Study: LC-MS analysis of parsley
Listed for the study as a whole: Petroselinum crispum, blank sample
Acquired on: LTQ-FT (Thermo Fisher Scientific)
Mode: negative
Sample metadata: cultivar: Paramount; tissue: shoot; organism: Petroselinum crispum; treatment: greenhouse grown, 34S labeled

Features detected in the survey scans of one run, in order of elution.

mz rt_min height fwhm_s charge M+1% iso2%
311.0984 47.47 3.0e4 12 - - -
1001.4482 47.47 3.0e4 41 - - -
791.2805 47.47 2.9e4 27 - - -
191.0562 47.47 2.8e4 14 - - -
429.2130 47.47 2.5e4 21 - - -
409.2075 47.47 1.6e4 19 - - -
221.0673 47.47 1.6e4 22 - - -
611.1528 47.47 1.3e4 43 - - -
811.1920 47.53 4.7e4 22 - - -
781.1839 47.53 4.3e4 15 - - -
473.2022 47.53 2.6e4 14 - - -
1141.3601 47.59 1.3e5 14 1 51 19
1049.2382 47.59 1.3e5 18 1 56 -
519.2076 47.59 4.2e4 14 - - -
327.0348 47.59 4.2e4 33 - - -
699.3417 47.65 9.7e4 22 - - -
1107.3597 47.65 5.7e4 14 - - -
245.0822 47.65 4.4e4 29 - - -
593.2820 47.65 3.8e4 45 - - -
413.2186 47.65 3.8e4 32 - - -
475.1253 47.65 3.5e4 18 - - -
1068.3209 47.65 2.8e4 14 - - -
431.1350 47.65 2.8e4 14 - - -
749.0577 47.65 2.8e4 21 - - -
459.2225 47.65 1.9e4 31 - - -
461.2381 47.65 1.5e4 35 - - -
1066.2921 47.65 1.5e4 25 - - -
595.2946 47.65 1.1e4 28 - - -
661.2512 47.70 5.6e4 14 - - -
599.2553 47.70 4.7e4 17 - - -
781.3537 47.70 4.0e4 43 1 39 -
747.1151 47.70 3.3e4 24 - - -
801.2594 47.70 2.6e4 20 - - -
1002.4515 47.70 2.0e4 26 - - -
457.2068 47.70 1.9e4 22 - - -
693.3218 47.70 1.4e4 35 - - -
573.2603 47.70 1.3e4 28 - - -
649.3758 47.70 1.3e4 14 - - -
403.1153 47.70 1.1e4 24 - - -
785.3839 47.70 1.1e4 18 - - -
591.2665 47.77 1.2e5 18 - - -
477.1038 47.77 9.4e4 36 1 23 -
1003.4609 47.77 5.5e4 39 - - -
781.3457 47.77 4.1e4 35 - - -
373.1877 47.77 3.7e4 25 - - -
677.2696 47.77 3.4e4 32 - - -
841.2024 47.77 2.0e4 35 - - -
821.2504 47.87 7.3e4 17 - - -
531.2798 47.87 6.2e4 18 - - -
575.2715 47.87 5.8e4 35 - - -
569.3545 47.87 4.8e4 18 - - -
603.1336 47.87 2.6e4 32 - - -
523.3478 47.87 2.1e4 14 - - -
377.1445 47.87 2.0e4 17 - - -
711.3463 47.87 1.4e4 24 - - -
503.2465 47.87 1.1e4 36 - - -
373.1404 47.94 4.4e4 21 - - -
521.3338 47.94 2.4e4 35 - - -
413.1460 47.94 2.0e4 21 - - -
447.0942 47.94 1.5e4 17 - - -
898.3624 48.00 1.3e5 15 - - -
929.4232 48.00 1.2e5 35 1 46 -
661.2709 48.00 4.2e4 18 - - -
268.0379 48.00 4.0e4 14 - - -
551.2707 48.00 3.9e4 14 - - -
537.1615 48.00 2.8e4 21 - - -
1004.4526 48.00 2.1e4 24 - - -
903.2551 48.05 6.5e4 14 - - -
415.1607 48.05 5.3e4 21 - - -
417.1769 48.05 5.0e4 21 - - -
853.3730 48.05 4.9e4 18 - - -
849.2729 48.05 4.6e4 14 - - -
549.1829 48.05 4.1e4 18 - - -
979.3045 48.05 3.1e4 14 1 44 45
691.2591 48.05 3.0e4 24 - - -
369.1555 48.05 2.4e4 17 - - -
1019.3458 48.05 1.9e4 17 - - -
591.3040 48.11 1.1e5 14 - - -
671.2551 48.11 5.1e4 14 - - -
785.3474 48.11 3.2e4 11 - - -
709.2709 48.11 2.5e4 24 - - -
479.2147 48.11 2.3e4 17 - - -
471.1519 48.11 1.7e4 21 - - -
519.3146 48.11 1.4e4 17 - - -
559.1667 48.18 1.2e5 14 - - -
679.1519 48.18 9.4e4 14 - - -
445.2086 48.18 8.8e4 17 - - -
669.2386 48.18 6.2e4 17 - - -
927.4088 48.18 5.1e4 20 - - -
1067.3209 48.23 1.3e5 21 - - -
545.1304 48.23 9.5e4 21 - - -
681.3709 48.23 7.1e4 17 - - -
519.2084 48.23 6.6e4 17 - - -
687.2517 48.23 3.9e4 13 - - -
606.2661 48.23 1.5e4 53 - - -
605.0086 48.33 2.8e4 43 - - -
605.2924 48.40 2.8e4 43 - - -
1255.2988 48.47 9.3e4 29 - - -
1257.3206 48.47 3.2e4 21 - - -
259.8688 48.51 3.4e4 19 - - -
